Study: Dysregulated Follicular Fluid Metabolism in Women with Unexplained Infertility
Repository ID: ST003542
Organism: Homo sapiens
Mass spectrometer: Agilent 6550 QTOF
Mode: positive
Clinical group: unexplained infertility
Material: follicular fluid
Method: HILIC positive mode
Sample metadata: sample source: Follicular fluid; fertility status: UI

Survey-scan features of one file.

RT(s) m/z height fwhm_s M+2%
353 608.416 6.8e3 47 -
353 537.387 6.6e3 36 -
353 433.405 6.5e3 19 -
353 254.195 6.5e3 84 -
353 556.424 6.5e3 26 -
353 212.184 6.3e3 40 -
353 376.149 6.3e3 19 -
353 504.441 6.2e3 18 -
353 360.157 5.9e3 18 -
353 362.171 5.1e3 60 -
353 400.347 5.0e3 36 -
353 325.230 5.0e3 67 -
353 479.297 5.0e3 126 -
353 491.299 4.8e3 52 -
353 708.474 4.8e3 47 -
353 396.265 4.6e3 60 -
353 328.233 4.5e3 33 -
353 550.336 4.5e3 29 -
353 463.313 4.3e3 27 -
353 782.556 4.2e3 30 -
353 403.197 4.0e3 32 -
353 474.231 3.9e3 23 -
353 439.302 3.9e3 22 -
353 347.121 3.9e3 28 -
353 282.189 3.8e3 60 -
353 445.205 3.8e3 15 -
353 406.277 3.8e3 28 -
353 370.761 3.5e3 30 -
356 443.147 1.8e4 18 -
356 113.106 1.7e4 63 -
356 333.080 1.7e4 14 -
356 157.143 1.3e4 54 -
356 509.216 1.2e4 34 -
356 190.201 1.2e4 26 -
356 321.089 1.1e4 14 -
356 459.121 1.0e4 11 -
356 418.358 1.0e4 18 -
356 332.275 1.0e4 21 -
356 797.532 9.2e3 43 -
356 495.144 9.0e3 18 -
356 251.033 8.8e3 31 -
356 461.399 8.4e3 24 -
356 597.374 8.1e3 53 -
356 385.270 7.7e3 36 -
356 669.472 7.7e3 43 -
356 469.320 6.0e3 26 -
356 377.100 5.3e3 18 -
356 332.160 4.8e3 100 -
356 392.280 4.6e3 25 -
356 112.086 4.6e3 38 -
356 276.087 4.4e3 18 -
356 402.163 4.1e3 15 -
356 392.122 3.9e3 37 -
356 363.753 3.8e3 40 -
360 525.190 1.8e4 14 -
360 332.131 1.8e4 17 -
360 349.083 1.8e4 21 -
360 351.183 1.8e4 21 -
360 114.101 1.5e4 47 -
360 314.194 1.4e4 18 -
360 349.051 1.3e4 17 -
360 208.116 7.9e3 17 -
360 252.159 6.6e3 15 -
360 399.184 5.9e3 17 -
360 321.056 4.7e3 14 -
360 310.178 3.7e3 26 -
364 409.106 1.5e4 21 -
364 388.146 7.6e3 49 -
364 353.065 6.4e3 14 -
364 311.155 6.3e3 17 -
364 218.101 5.9e3 13 -
364 425.122 5.3e3 13 -
364 247.163 5.3e3 17 -
364 157.096 5.1e3 17 -
364 317.114 4.6e3 36 -
364 386.215 4.1e3 21 -
367 289.051 1.6e4 17 -
367 275.118 1.4e4 13 -
367 370.129 1.4e4 26 -
367 114.054 1.2e4 30 -
367 379.061 1.2e4 17 -
367 305.025 1.1e4 13 -
367 100.075 1.0e4 13 -
367 483.126 9.3e3 13 -
367 282.116 8.2e3 23 -
367 107.048 6.0e3 17 -
367 401.189 5.7e3 13 -
367 113.070 5.6e3 13 -
367 376.156 5.4e3 13 -
367 408.195 5.4e3 26 -
367 366.201 5.0e3 14 -
367 127.085 4.8e3 24 -
367 411.106 4.6e3 13 -
367 278.044 4.4e3 17 -
367 347.093 4.4e3 17 -
367 264.107 4.3e3 23 -
367 249.035 3.8e3 17 -
370 203.051 1.6e4 13 -
370 199.085 1.1e4 20 -
370 274.104 1.1e4 17 -
370 467.150 8.2e3 13 -
370 318.114 7.6e3 20 -
370 481.111 7.6e3 24 -
370 154.064 5.0e3 13 -
370 407.112 2.8e3 26 -
374 258.129 1.8e4 17 -
374 246.131 1.3e4 30 -
374 261.114 1.3e4 23 -
374 489.190 1.2e4 20 -
374 222.132 1.1e4 30 -
374 264.142 9.9e3 27 -
374 505.164 9.3e3 20 -
374 465.137 8.3e3 24 -
377 539.172 1.4e4 27 -
377 303.067 1.1e4 17 -
377 290.096 6.7e3 14 -
377 538.177 3.9e3 16 -
381 256.175 1.8e4 17 -
381 340.185 1.7e4 13 -
381 439.219 1.7e4 16 -
381 482.261 1.7e4 16 -
381 228.180 1.6e4 26 -
381 296.171 1.5e4 20 -
381 247.126 1.3e4 13 -
381 407.230 1.3e4 23 -
381 476.249 1.3e4 17 -
381 128.116 1.2e4 41 -
381 171.159 1.2e4 44 -
381 377.219 1.1e4 16 -
381 381.213 1.1e4 30 -
381 450.235 1.1e4 30 -
381 313.232 1.1e4 17 -
381 270.190 1.1e4 41 -
381 492.244 1.1e4 17 -
381 442.188 1.1e4 13 -
381 299.216 1.0e4 20 -
381 246.190 1.0e4 16 -
381 286.129 9.8e3 16 -
381 437.201 9.2e3 34 -
381 535.287 9.2e3 23 -
381 294.162 9.0e3 24 -
381 175.154 8.9e3 13 -
381 451.223 8.5e3 30 -
381 317.227 8.4e3 16 -
381 435.226 8.1e3 34 -
381 478.264 7.7e3 20 -
381 189.169 7.6e3 13 -
381 238.125 7.6e3 24 -
381 290.121 7.4e3 23 -
381 462.269 7.4e3 30 -
381 327.210 7.2e3 17 -
381 521.271 6.9e3 26 -
381 248.147 6.8e3 51 -
381 547.286 6.7e3 26 -
381 508.278 6.4e3 17 -
381 480.280 6.4e3 20 -
381 258.190 5.9e3 17 -
381 636.339 5.8e3 34 -
381 260.205 5.5e3 14 -
381 549.303 5.5e3 17 -
381 533.270 5.3e3 20 -
381 563.281 5.3e3 20 -
381 256.120 5.2e3 17 -
381 382.201 5.1e3 20 -
381 606.325 5.1e3 26 -
381 431.189 4.8e3 38 -
381 365.188 4.6e3 28 -
381 391.232 4.5e3 37 -
381 419.227 4.0e3 34 -
381 274.185 3.9e3 20 -
381 370.253 3.8e3 24 -
381 459.183 3.8e3 34 -
381 335.178 3.5e3 60 -
381 490.226 3.2e3 13 -
381 680.370 3.0e3 13 -
384 539.284 1.9e4 20 -
384 480.245 1.7e4 23 -
384 537.303 1.7e4 26 -
384 443.149 1.5e4 13 -
384 448.255 1.5e4 23 -
384 363.203 1.4e4 26 -
384 464.250 1.2e4 26 -
384 434.240 1.1e4 26 -
384 436.254 1.1e4 23 -
384 608.340 1.1e4 26 -
384 553.298 1.0e4 20 -
384 519.292 9.5e3 26 -
384 565.300 9.2e3 23 -
384 365.218 8.1e3 26 -
384 551.281 8.0e3 23 -
384 126.054 7.4e3 23 -
384 595.195 7.1e3 13 -
384 192.085 6.7e3 16 -
384 319.148 6.5e3 16 -
384 491.296 6.4e3 27 -
384 510.257 6.4e3 17 -
384 551.317 5.8e3 30 -
384 410.241 5.5e3 27 -
384 296.131 5.1e3 26 -
384 562.330 4.9e3 37 -
384 592.339 4.5e3 23 -
384 460.181 4.5e3 16 -
384 450.268 4.4e3 23 -
384 622.318 3.9e3 13 -
387 163.059 1.8e4 16 -
387 555.145 1.8e4 27 -
387 178.105 1.4e4 16 -
387 428.190 1.2e4 27 -
387 145.048 1.2e4 20 -
387 594.325 1.1e4 23 -
387 610.320 8.7e3 27 -
387 127.038 8.5e3 20 -
387 496.240 8.3e3 20 -
387 624.336 5.1e3 16 -
387 187.108 4.8e3 27 -
387 316.208 4.4e3 43 -
387 548.319 4.0e3 36 -
390 255.135 1.8e4 26 -
390 388.178 1.7e4 13 -
390 582.325 1.6e4 40 -
390 132.101 1.4e4 23 -
390 266.119 1.3e4 13 -
390 114.090 1.2e4 10 -
390 507.291 1.1e4 23 -
390 653.363 9.0e3 19 -
390 406.152 8.6e3 23 -
390 295.124 8.0e3 27 -
390 233.148 7.3e3 10 -
390 370.169 7.1e3 20 -
390 667.375 6.9e3 16 -
390 339.202 6.8e3 30 -
390 665.360 5.8e3 19 -
390 679.377 5.8e3 19 -
390 406.245 4.9e3 53 -
390 633.368 3.0e3 12 -
394 424.254 1.6e4 40 -
394 566.328 1.5e4 36 -
394 453.097 1.5e4 13 -
394 483.292 1.5e4 400 -
394 438.269 1.5e4 27 -
394 580.343 1.4e4 33 -
394 493.277 1.4e4 23 -
394 554.329 1.4e4 54 -
394 349.107 1.4e4 19 -
394 351.203 1.3e4 27 -
394 596.339 1.2e4 27 -
394 625.365 1.1e4 50 -
394 568.343 9.9e3 53 -
394 453.253 9.7e3 30 -
394 497.307 9.6e3 170 -
394 637.364 9.4e3 23 -
394 296.182 9.2e3 13 -
394 651.379 9.2e3 23 -
394 319.061 8.8e3 13 -
394 137.058 8.2e3 20 -
394 227.141 8.1e3 23 -
394 335.035 8.0e3 13 -
394 564.314 7.9e3 23 -
394 639.379 7.4e3 33 -
394 578.328 7.3e3 27 -
394 454.201 7.0e3 13 -
394 758.563 6.7e3 162 -
394 696.404 5.5e3 50 -
394 477.281 5.4e3 27 -
394 304.100 5.3e3 27 -
394 724.399 5.1e3 20 -
394 623.381 5.1e3 77 -
394 404.240 4.8e3 14 -
394 708.403 4.8e3 20 -
394 536.316 4.8e3 197 -
394 134.079 4.8e3 43 -
394 722.417 4.6e3 20 -
394 649.366 4.5e3 23 -
394 786.593 4.2e3 133 -
394 550.332 4.2e3 229 -
394 665.393 4.1e3 20 -
394 782.563 4.0e3 117 -
394 710.416 4.0e3 30 -
394 621.369 4.0e3 37 -
394 635.350 3.9e3 16 -
394 694.419 3.8e3 44 -
394 564.348 3.6e3 31 -
394 607.355 3.5e3 44 -
394 350.083 3.5e3 14 -
394 760.577 3.3e3 98 -
394 334.109 3.0e3 18 -
397 169.096 1.4e4 14 -
397 519.201 1.4e4 14 -
397 136.074 1.2e4 10 -
397 245.158 1.2e4 14 -
397 234.131 1.1e4 14 -
397 257.148 6.3e3 44 -
397 415.177 4.0e3 14 -
397 161.163 3.7e3 27 -
400 514.245 1.4e4 10 -
400 129.101 1.3e4 20 -
400 103.038 1.0e4 11 -
400 194.116 6.3e3 21 -
400 294.244 4.1e3 463 -
400 242.282 3.2e3 173 -
408 123.064 1.3e4 14 -
408 470.199 1.1e4 44 -
408 351.123 9.6e3 10 -
408 467.076 9.4e3 14 -
408 367.098 9.0e3 15 -
408 423.144 7.1e3 27 -
408 295.100 3.0e3 20 -
408 524.302 2.4e3 30 -
408 303.049 2.0e3 21 -
411 160.096 1.8e4 23 -
411 190.142 1.7e4 17 -
411 258.131 1.6e4 20 -
411 380.093 1.5e4 17 -
411 364.119 1.2e4 21 -
411 314.194 9.1e3 27 -
411 426.270 6.3e3 362 -
411 609.368 5.2e3 199 -
411 538.328 5.1e3 155 -
411 386.162 4.3e3 20 -
411 611.382 4.2e3 149 -
411 394.235 4.1e3 21 -
411 552.345 4.1e3 91 -
411 240.086 3.7e3 40 -
411 184.104 3.6e3 23 -
411 498.307 3.6e3 78 -
411 540.338 3.5e3 20 -
411 229.094 3.5e3 36 -
411 427.269 3.4e3 40 -
411 467.284 3.3e3 16 -
411 189.161 2.9e3 13 -
411 412.753 2.8e3 13 -
411 218.137 2.7e3 16 -
411 505.309 2.6e3 30 -
411 610.364 2.5e3 23 -
411 434.271 2.5e3 30 -
411 476.296 2.3e3 38 -
414 189.122 1.8e4 21 -
414 250.126 1.4e4 26 -
414 288.106 1.2e4 26 -
414 292.136 1.0e4 19 -
414 202.106 8.6e3 23 -
414 404.174 8.1e3 30 -
414 293.147 4.7e3 30 -
414 274.127 3.8e3 13 -
414 217.049 3.3e3 16 -
417 128.080 1.6e4 13 -
417 113.070 8.6e3 13 -
417 220.153 6.4e3 23 -
417 222.131 4.9e3 24 -
417 305.169 3.5e3 16 -
421 109.075 1.7e4 13 -
421 190.107 1.7e4 23 -
421 145.048 1.5e4 24 -
421 127.038 1.5e4 27 -
421 441.183 1.4e4 16 -
421 220.116 7.1e3 23 -
421 231.143 5.6e3 17 -
421 180.086 4.8e3 24 -
421 232.152 4.2e3 16 -
421 205.153 3.2e3 13 -
424 232.116 1.8e4 23 -
424 194.101 1.0e4 27 -
424 130.085 9.4e3 20 -
424 307.120 7.7e3 13 -
424 242.101 6.0e3 20 -
424 138.101 4.0e3 591 -
424 158.117 3.8e3 26 -
424 680.402 3.6e3 77 -
424 387.151 3.5e3 23 -
424 190.048 3.3e3 33 -
424 218.219 3.2e3 30 -
424 739.442 3.1e3 26 -
424 598.369 2.8e3 23 -
424 811.662 2.2e3 27 -
427 234.132 1.3e4 17 -
427 158.080 1.3e4 34 -
427 474.178 1.3e4 17 -
427 278.157 1.1e4 10 -
427 204.122 1.1e4 14 -
427 536.214 1.1e4 10 -
427 257.122 7.9e3 20 -
427 813.677 6.3e3 61 -
427 557.144 6.3e3 10 -
427 198.113 5.9e3 13 -
427 668.405 5.0e3 68 -
427 214.104 4.6e3 30 -
427 372.148 4.4e3 40 -
427 541.169 4.4e3 27 -
427 196.096 4.0e3 30 -
427 703.568 3.8e3 85 -
427 456.167 3.6e3 13 -
427 488.196 3.5e3 16 -
427 314.123 3.4e3 41 -
427 682.419 3.0e3 58 -
427 539.326 2.7e3 40 -
427 652.401 2.6e3 30 -
427 527.331 2.4e3 33 -
427 318.145 2.1e3 27 -
430 178.106 1.8e4 17 -
430 163.059 1.8e4 50 -
